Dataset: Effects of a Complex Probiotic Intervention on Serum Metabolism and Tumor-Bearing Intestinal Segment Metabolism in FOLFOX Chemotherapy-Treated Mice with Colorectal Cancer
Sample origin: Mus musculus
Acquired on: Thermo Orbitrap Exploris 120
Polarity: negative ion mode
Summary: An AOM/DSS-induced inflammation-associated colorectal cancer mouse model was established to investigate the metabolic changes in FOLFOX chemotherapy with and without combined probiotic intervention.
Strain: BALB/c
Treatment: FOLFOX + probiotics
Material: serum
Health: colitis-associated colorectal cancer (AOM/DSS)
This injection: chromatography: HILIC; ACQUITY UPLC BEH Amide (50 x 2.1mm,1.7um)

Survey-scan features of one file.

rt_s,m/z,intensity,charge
97,1014.013,4.2e5,-
97,319.240,2.2e5,-
97,1104.017,2.1e5,-
97,1009.265,1.7e5,-
97,677.664,1.6e5,-
97,1011.013,1.2e5,-
97,1187.016,1.2e5,-
97,815.481,1.1e5,-
98,1053.343,5.0e5,-
98,1032.347,2.7e5,-
98,930.759,2.6e5,-
98,941.512,2.0e5,-
98,309.206,1.7e5,-
98,516.656,1.3e5,-
98,1079.263,1.3e5,-
99,1033.679,3.5e5,-
99,945.755,2.9e5,2
99,315.208,2.4e5,-
99,317.224,2.3e5,-
99,837.751,1.5e5,-
99,1092.763,1.4e5,-
99,81.948,1.3e6,-
99,947.503,4.1e5,-
99,1033.013,3.2e5,-
99,786.997,2.2e5,-
99,840.997,1.8e5,2
99,498.324,1.7e5,-
100,82.060,1.1e6,-
100,514.283,1.0e6,-
100,82.170,6.8e5,-
100,85.063,3.6e5,-
100,105.019,2.2e5,-
101,136.891,1.5e6,-
101,361.201,1.4e6,-
101,579.388,1.3e6,-
101,71.014,1.2e6,-
101,228.993,7.4e5,-
101,147.066,6.7e5,-
101,149.045,5.2e5,-
101,303.011,5.1e5,-
101,99.008,4.2e5,-
101,835.631,4.1e5,-
101,397.177,3.6e5,-
101,577.372,3.0e5,-
101,208.028,2.7e5,-
101,137.986,2.7e5,-
101,821.507,2.5e5,-
101,291.208,1.6e5,-
101,82.282,1.5e6,-
101,191.019,1.2e6,-
101,283.190,1.0e6,-
101,777.565,9.5e5,1
101,84.839,9.1e5,-
101,339.057,9.1e5,-
101,883.527,9.0e5,1
101,779.578,8.8e5,1
101,715.572,7.7e5,1
101,749.533,7.0e5,-
101,226.011,6.7e5,-
101,165.019,6.7e5,-
101,257.067,6.2e5,-
101,844.552,5.7e5,-
101,713.557,5.7e5,1
101,839.501,5.0e5,-
101,105.044,4.4e5,-
101,122.975,4.4e5,-
101,217.029,4.0e5,-
101,184.385,3.9e5,-
101,332.075,3.9e5,-
101,119.034,3.6e5,-
101,834.632,3.5e5,-
101,857.514,3.5e5,-
101,311.221,3.1e5,-
101,145.050,3.1e5,-
101,227.043,3.0e5,-
101,197.021,3.0e5,-
101,112.015,2.5e5,-
101,228.008,2.3e5,-
101,259.021,2.2e5,-
101,184.636,1.8e5,-
101,659.054,1.6e5,-
102,298.069,1.3e6,-
102,394.102,1.3e6,-
102,81.724,1.0e6,-
102,84.951,8.9e5,-
102,617.271,8.3e5,-
102,538.292,5.3e5,-
102,823.521,5.0e5,1
102,129.055,4.8e5,-
102,226.056,4.5e5,-
102,116.035,4.0e5,-
102,815.626,3.6e5,-
102,838.481,2.9e5,-
102,82.393,2.9e5,-
102,392.209,2.8e5,-
102,142.050,2.8e5,-
102,170.082,2.3e5,-
102,130.050,1.7e5,-
102,124.991,1.6e5,-
103,285.206,1.4e6,-
103,242.996,1.2e6,-
103,131.034,6.7e5,-
103,785.576,6.6e5,1
103,267.107,4.7e5,-
103,822.509,4.7e5,-
103,283.067,4.2e5,-
103,869.670,4.1e5,1
103,87.735,3.7e5,-
103,381.146,3.5e5,-
103,80.391,2.8e5,-
103,469.099,2.7e5,-
103,329.151,2.7e5,-
103,85.029,2.6e5,-
103,116.972,2.5e5,-
103,230.024,2.4e5,-
103,488.089,2.2e5,-
103,90.027,2.1e5,-
103,192.958,2.0e5,-
103,87.511,1.8e5,-
103,87.846,1.5e5,-
103,174.022,1.3e5,-
103,163.060,1.4e6,-
103,761.649,1.0e6,-
103,685.523,8.3e5,-
103,345.169,5.9e5,-
103,737.422,5.3e5,-
103,923.592,5.2e5,1
103,179.988,3.9e5,-
103,773.577,3.4e5,1
103,227.200,2.9e5,-
103,145.014,2.6e5,-
103,245.011,2.4e5,-
103,76.394,2.1e5,-
103,831.614,2.0e5,-
104,775.593,1.7e6,1
104,87.008,1.4e6,-
104,819.537,9.8e5,-
104,282.251,9.5e5,-
104,154.947,7.5e5,-
104,871.688,6.5e5,1
104,129.055,5.5e5,-
104,821.538,4.6e5,-
104,673.525,3.6e5,1
104,300.065,2.8e5,-
104,115.003,2.4e5,-
104,111.019,2.0e5,-
104,89.512,1.8e5,-
104,485.091,1.7e5,-
104,80.503,1.3e5,-
105,178.050,1.4e6,-
105,750.538,9.4e5,-
105,84.843,8.4e5,-
105,744.561,6.9e5,1
105,75.008,5.8e5,-
105,835.511,4.9e5,-
105,236.104,3.1e5,-
105,335.100,2.9e5,-
105,294.178,2.7e5,-
105,859.599,2.2e5,-
105,182.075,1.7e6,-
105,843.580,1.5e6,1
105,188.092,1.4e6,-
105,176.038,1.2e6,-
105,219.058,1.0e6,-
105,116.928,9.2e5,-
105,819.622,8.9e5,-
105,84.396,8.0e5,-
105,87.045,6.9e5,-
105,686.530,5.5e5,-
105,73.029,5.2e5,-
105,139.092,4.9e5,-
105,859.556,4.3e5,-
105,83.063,3.9e5,-
105,670.369,3.2e5,-
105,190.396,2.8e5,-
105,819.491,2.2e5,-
105,245.101,2.1e5,-
105,84.954,1.6e5,-
106,706.444,6.8e5,-
106,181.086,3.0e5,-
106,130.087,2.9e5,-
106,727.521,2.7e5,-
106,251.095,2.2e5,-
106,83.174,1.4e5,-
107,701.558,1.6e6,1
107,531.315,1.1e6,1
107,608.390,3.1e5,-
107,837.512,2.3e5,-
107,298.183,2.2e5,-
107,518.360,1.8e5,-
107,803.587,1.6e6,1
107,642.484,1.5e6,1
107,642.426,1.2e6,1
107,566.323,1.1e6,-
107,496.245,5.9e5,1
107,76.970,5.1e5,-
107,187.097,3.7e5,-
107,83.025,1.2e5,-
108,580.394,1.8e6,1
108,492.344,1.5e6,1
